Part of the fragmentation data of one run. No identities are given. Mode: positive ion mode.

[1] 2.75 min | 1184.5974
531.2739 : 100 / 1184.5951 : 31 / 548.2991 : 10 / 854.3236 : 9 / 654.3370 : 5 / 659.2814 : 5 / 119.0872 : 4 / 853.3146 : 4 / 637.3205 : 4 / 411.1763 : 4 / 581.2670 : 4 / 637.2996 : 4 / 263.1231 : 2 / 217.0186 : 2 / 235.1520 : 2

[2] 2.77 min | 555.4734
451.2352 : 100 / 372.0987 : 99 / 497.2851 : 87 / 371.0994 : 34 / 59.0631 : 29 / 356.0668 : 27 / 267.9975 : 24 / 355.0591 : 17 / 355.0778 : 16 / 223.0638 : 15 / 356.0794 : 14 / 421.1895 : 14 / 282.0513 : 14 / 224.0565 : 12 / 377.1959 : 12 / 342.0262 : 10 / 212.9976 : 9 / 538.1523 : 8 / 281.0550 : 7 / 495.2733 : 7 / 217.0175 : 6 / 59.0717 : 6 / 281.0439 : 5 / 267.0018 : 5 / 538.1640 : 5 / 446.1255 : 4 / 420.1975 : 4 / 177.1125 : 4 / 133.0827 : 4 / 451.2105 : 2

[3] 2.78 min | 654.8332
637.3063 : 100 / 581.2429 : 53 / 638.3088 : 27 / 525.1797 : 16 / 582.2458 : 11 / 337.0247 : 6 / 393.0866 : 5 / 469.1180 : 3

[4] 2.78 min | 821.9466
659.2877 : 100 / 637.3040 : 91 / 656.8090 : 22 / 654.3293 : 21 / 581.2415 : 12 / 821.9443 : 10 / 638.3049 : 5 / 660.2977 : 3 / 648.2969 : 3 / 581.2619 : 3 / 525.1761 : 3

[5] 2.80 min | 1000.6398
364.3439 : 100 / 347.3170 : 57 / 659.2857 : 48 / 151.0957 : 31 / 659.2694 : 15 / 347.3387 : 5 / 940.3866 : 3

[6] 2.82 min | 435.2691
353.2670 : 100 / 435.2692 : 22 / 375.2465 : 18 / 104.9927 : 10 / 301.2150 : 5

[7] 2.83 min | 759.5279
429.2530 : 100 / 759.5231 : 91 / 699.5088 : 27 / 295.1961 : 24 / 625.4698 : 10 / 369.2303 : 8 / 313.2069 : 7 / 387.2422 : 7 / 607.4581 : 7

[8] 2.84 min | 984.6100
637.3052 : 100 / 654.3287 : 57 / 581.2468 : 11 / 984.6021 : 6

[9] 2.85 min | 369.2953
369.2971 : 100 / 295.1963 : 12 / 313.2043 : 3 / 309.2116 : 2 / 327.2095 : 1 / 193.0242 : 1 / 267.0120 : 1 / 327.0807 : 1 / 352.2841 : 1

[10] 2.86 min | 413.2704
413.2692 : 100 / 293.0049 : 19 / 232.9840 : 14 / 175.0445 : 11 / 354.2720 : 7 / 311.0104 : 5 / 195.0384 : 3 / 279.2165 : 3 / 353.0605 : 3 / 250.9941 : 2 / 219.0271 : 2 / 217.0256 : 2 / 301.1355 : 2 / 353.2523 : 2 / 395.2650 : 2 / 353.2782 : 1 / 301.1574 : 1 / 233.0166 : 1 / 115.0295 : 1 / 127.0248 : 1 / 59.0617 : 1 / 396.3694 : 1 / 301.1456 : 1 / 250.9816 : 1 / 297.2371 : 1 / 279.2253 : 1 / 353.0325 : 1 / 170.9996 : 1 / 189.0148 : 1 / 353.2378 : 1 / 148.8888 : 1

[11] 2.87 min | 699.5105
699.5103 : 100 / 295.1975 : 30 / 387.2431 : 28 / 625.4707 : 24 / 369.2338 : 20 / 313.2061 : 16 / 607.4498 : 13 / 639.4924 : 11 / 607.4753 : 7 / 405.2453 : 6 / 429.2561 : 5 / 579.5416 : 3 / 601.5178 : 2 / 534.3856 : 2 / 643.4783 : 2 / 369.2896 : 2 / 661.4507 : 1 / 461.2882 : 1 / 195.0373 : 1 / 522.1404 : 1 / 505.3435 : 1

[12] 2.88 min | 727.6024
195.0374 : 100 / 727.6132 : 48 / 253.0868 : 45 / 664.4541 : 37 / 533.3154 : 27 / 59.0623 : 17 / 397.2344 : 16 / 533.3600 : 15 / 489.2222 : 14 / 397.2817 : 13 / 612.5388 : 13 / 196.0427 : 13 / 563.2422 : 12 / 563.2757 : 12 / 667.3568 : 10 / 353.2583 : 10 / 533.2792 : 9 / 397.2578 : 8 / 396.9926 : 8 / 664.4814 : 7 / 397.1635 : 5 / 371.0587 : 5 / 184.0658 : 4

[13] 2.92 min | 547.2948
217.0175 : 100 / 488.2801 : 22 / 427.0163 : 14 / 529.4428 : 7 / 487.2653 : 6 / 487.3059 : 5 / 324.9068 : 4 / 353.2593 : 4 / 530.4419 : 2 / 353.2762 : 2

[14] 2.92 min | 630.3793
630.3815 : 100 / 531.2717 : 53 / 100.1138 : 16 / 119.0854 : 13 / 397.2050 : 8 / 357.0672 : 7 / 373.1016 : 7 / 263.1265 : 6 / 133.0647 : 5 / 356.0793 : 4 / 355.0733 : 4 / 431.0855 : 4 / 447.1077 : 4 / 372.0989 : 4 / 510.2982 : 3 / 223.0684 : 3 / 225.0636 : 2 / 371.1093 : 2 / 411.1753 : 2 / 307.1234 : 2 / 371.0926 : 2 / 518.9977 : 2 / 411.1905 : 2 / 281.0585 : 2 / 83.0883 : 2 / 341.0181 : 2 / 430.0855 : 2 / 269.0001 : 2 / 517.0140 : 1 / 235.1465 : 1 / 299.0836 : 1 / 568.2136 : 1

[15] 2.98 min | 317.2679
256.9617 : 100 / 299.2607 : 24 / 98.9774 : 14 / 86.0962 : 10 / 282.2459 : 9 / 58.0707 : 9 / 264.2277 : 5

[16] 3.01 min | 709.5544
379.2822 : 100 / 353.2628 : 30 / 709.5447 : 10

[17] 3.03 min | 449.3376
59.0624 : 100 / 449.3322 : 49 / 414.3468 : 20 / 431.3439 : 12 / 195.0344 : 8 / 255.0091 : 3

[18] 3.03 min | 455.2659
321.2116 : 100 / 455.2661 : 58 / 395.2528 : 22 / 339.2233 : 11 / 335.2286 : 5 / 59.0620 : 5 / 413.2759 : 3 / 321.2421 : 2

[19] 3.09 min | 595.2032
595.2059 : 100 / 560.4666 : 49 / 578.4919 : 48 / 542.4670 : 33 / 59.0622 : 32 / 401.1976 : 23 / 406.3730 : 20 / 559.4686 : 15 / 405.3671 : 14 / 541.4615 : 13 / 560.4893 : 11 / 279.2307 : 9 / 239.0008 : 8 / 524.4591 : 8 / 307.2532 : 7 / 577.4793 : 7 / 195.0354 : 6 / 577.5071 : 5 / 559.5066 : 5 / 523.4592 : 4 / 514.4762 : 4 / 559.4830 : 4 / 515.3807 : 4 / 317.2158 : 3 / 535.2805 : 3 / 533.2840 : 3 / 388.3354 : 3 / 177.1639 : 2 / 560.5197 : 2 / 537.2693 : 2 / 535.3638 : 2 / 210.1604 : 2 / 458.0117 : 2 / 446.3883 : 2 / 419.3940 : 2 / 414.9576 : 2

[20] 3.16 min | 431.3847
237.0829 : 100 / 195.0364 : 66 / 431.3907 : 26 / 116.9690 : 22 / 228.1912 : 12 / 244.1887 : 12 / 321.2131 : 6 / 209.1532 : 5 / 134.9752 : 5 / 321.2198 : 3 / 237.1044 : 3 / 165.0892 : 2

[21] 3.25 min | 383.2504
323.2258 : 100 / 341.2358 : 22 / 383.2534 : 21 / 324.2315 : 3 / 309.2102 : 3

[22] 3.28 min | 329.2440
329.2419 : 100 / 312.3023 : 8 / 62.0612 : 5 / 268.2608 : 4 / 98.9822 : 3 / 269.1873 : 2 / 252.9978 : 2 / 59.0649 : 2 / 174.9946 : 2 / 57.0855 : 1

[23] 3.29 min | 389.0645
195.0362 : 100 / 116.9679 : 27 / 371.0532 : 18 / 389.0636 : 6 / 329.2422 : 6 / 134.9789 : 4

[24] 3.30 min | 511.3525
511.3500 : 100 / 59.0624 : 22 / 217.0171 : 4 / 209.0537 : 4 / 104.1107 : 3 / 195.0381 : 1

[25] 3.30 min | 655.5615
655.5654 : 100 / 638.3046 : 74 / 582.2446 : 43 / 526.1806 : 14 / 597.4464 : 11 / 59.0618 : 11 / 328.3268 : 5 / 637.3113 : 5 / 394.0906 : 3 / 195.0337 : 3 / 310.9659 : 3

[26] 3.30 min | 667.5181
667.5164 : 100 / 323.2259 : 31 / 607.5033 : 27 / 309.2084 : 16 / 341.2373 : 9 / 383.2509 : 6 / 625.5049 : 4 / 473.2803 : 3 / 327.2181 : 2 / 383.2318 : 2 / 382.2543 : 2 / 607.5480 : 1 / 581.2578 : 1 / 473.3533 : 1 / 359.2715 : 1 / 327.2436 : 1 / 323.2602 : 1 / 327.2296 : 1 / 650.4975 : 1 / 324.2214 : 1

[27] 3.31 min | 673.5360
329.2425 : 100 / 673.5311 : 73 / 367.2794 : 22 / 389.2638 : 7 / 613.5280 : 4 / 548.0232 : 3 / 613.4238 : 3 / 328.3142 : 3 / 315.2256 : 3

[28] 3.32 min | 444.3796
444.3799 : 100 / 59.0626 : 72 / 324.2311 : 26 / 310.2147 : 14 / 384.2527 : 12 / 323.2230 : 6 / 342.2419 : 5 / 100.1125 : 5 / 328.2160 : 4 / 309.2153 : 3 / 341.2336 : 2 / 383.2464 : 2

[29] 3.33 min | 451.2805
416.3457 : 100 / 342.3075 : 54 / 451.2831 : 47 / 59.0622 : 34 / 389.2645 : 29 / 434.3487 : 26 / 341.3129 : 12 / 434.3712 : 12 / 390.9585 : 11 / 195.0371 : 10 / 415.3553 : 5 / 433.3731 : 5 / 369.2803 : 4 / 434.2124 : 3 / 151.0771 : 3 / 137.0195 : 3 / 191.1108 : 3 / 116.9703 : 2

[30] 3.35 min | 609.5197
415.2089 : 100 / 609.5248 : 53 / 195.0364 : 14 / 59.0632 : 14 / 592.5212 : 13 / 574.4930 : 10 / 549.2626 : 5 / 367.2868 : 4 / 415.2968 : 4 / 607.5701 : 3 / 217.0132 : 3 / 551.2704 : 3 / 549.3337 : 3 / 265.1749 : 3

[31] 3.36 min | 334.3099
334.3141 : 100 / 317.2887 : 53 / 316.3290 : 12 / 81.0717 : 10 / 123.1191 : 9 / 67.0577 : 8 / 95.0877 : 7 / 121.0981 : 6 / 299.2769 : 6 / 93.0680 : 5 / 261.2229 : 5 / 135.1196 : 3 / 131.0865 : 3 / 196.1752 : 3 / 187.1431 : 3 / 163.1449 : 3 / 107.0900 : 2 / 238.2192 : 2 / 97.0700 : 2 / 203.1720 : 2 / 149.1396 : 2 / 148.8863 : 2 / 55.0557 : 2 / 95.0817 : 1 / 79.0557 : 1 / 217.1889 : 1

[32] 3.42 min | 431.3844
237.0820 : 100 / 195.0348 : 99 / 116.9695 : 25 / 413.3218 : 6 / 413.3475 : 6 / 129.0506 : 5 / 244.1878 : 3

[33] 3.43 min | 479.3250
479.3261 : 100 / 59.0614 : 41 / 91.0571 : 8 / 172.1162 : 4 / 59.0830 : 4

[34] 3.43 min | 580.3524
195.0359 : 100 / 580.3505 : 26 / 116.9660 : 7

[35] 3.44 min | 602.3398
602.3353 : 100 / 585.3780 : 23 / 250.1899 : 8 / 221.1746 : 7 / 217.0237 : 7 / 500.2107 : 5

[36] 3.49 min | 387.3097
313.2758 : 100 / 327.0814 : 55 / 195.0304 : 27 / 327.2199 : 15 / 59.0639 : 13 / 343.1118 : 12 / 370.1338 : 9 / 369.1298 : 9 / 116.9713 : 9 / 206.9258 : 7 / 95.0855 : 7 / 193.0657 : 5 / 97.0629 : 5 / 142.1768 : 4 / 304.9653 : 3

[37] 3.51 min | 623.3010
623.3021 : 100 / 59.0617 : 13 / 59.0741 : 2 / 563.2101 : 2 / 104.1087 : 1 / 128.9517 : 1 / 563.2294 : 1

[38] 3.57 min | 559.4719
559.4719 : 100 / 201.0468 : 14 / 541.4612 : 6 / 365.3208 : 5 / 524.4233 : 5 / 147.1183 : 3 / 541.4711 : 3 / 265.2094 : 3 / 523.4364 : 2 / 497.3567 : 2 / 411.3544 : 2 / 389.3302 : 2 / 219.0597 : 2 / 542.4189 : 2 / 273.2122 : 2 / 381.1902 : 2 / 195.0315 : 1 / 541.4826 : 1 / 189.1624 : 1 / 365.1586 : 1 / 329.2758 : 1 / 455.2234 : 1 / 403.3630 : 1 / 374.0923 : 1

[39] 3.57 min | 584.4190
584.4163 : 100 / 195.0376 : 53 / 372.0558 : 47 / 371.2255 : 29 / 196.0388 : 25 / 567.2511 : 21 / 371.0539 : 20 / 566.3981 : 15 / 566.0894 : 14 / 567.4612 : 12 / 390.0616 : 10 / 390.0768 : 8 / 480.2639 : 7 / 549.4280 : 7 / 116.9694 : 5 / 377.2764 : 5 / 133.0838 : 5 / 219.1370 : 5 / 125.0979 : 4 / 133.0980 : 4 / 389.0673 : 4 / 299.1997 : 4 / 474.3421 : 4 / 177.1184 : 4 / 147.1111 : 3 / 432.2838 : 3 / 294.1810 : 3 / 153.0874 : 3 / 223.1457 : 3 / 134.9805 : 3 / 354.0449 : 2 / 185.1352 : 2 / 549.3394 : 2 / 134.1053 : 2 / 531.4407 : 2 / 492.3655 : 2

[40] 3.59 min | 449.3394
449.3402 : 100 / 59.0621 : 61 / 432.3466 : 17 / 414.3278 : 17 / 195.0354 : 10 / 342.3164 : 9 / 416.4909 : 8 / 254.9976 : 5 / 342.2976 : 3 / 116.9682 : 2 / 313.2726 : 2 / 59.0849 : 2

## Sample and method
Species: Homo sapiens
Material: fasted plasma
Clinical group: bipolar disorder (type I)
Method: positive mode QTOF
Data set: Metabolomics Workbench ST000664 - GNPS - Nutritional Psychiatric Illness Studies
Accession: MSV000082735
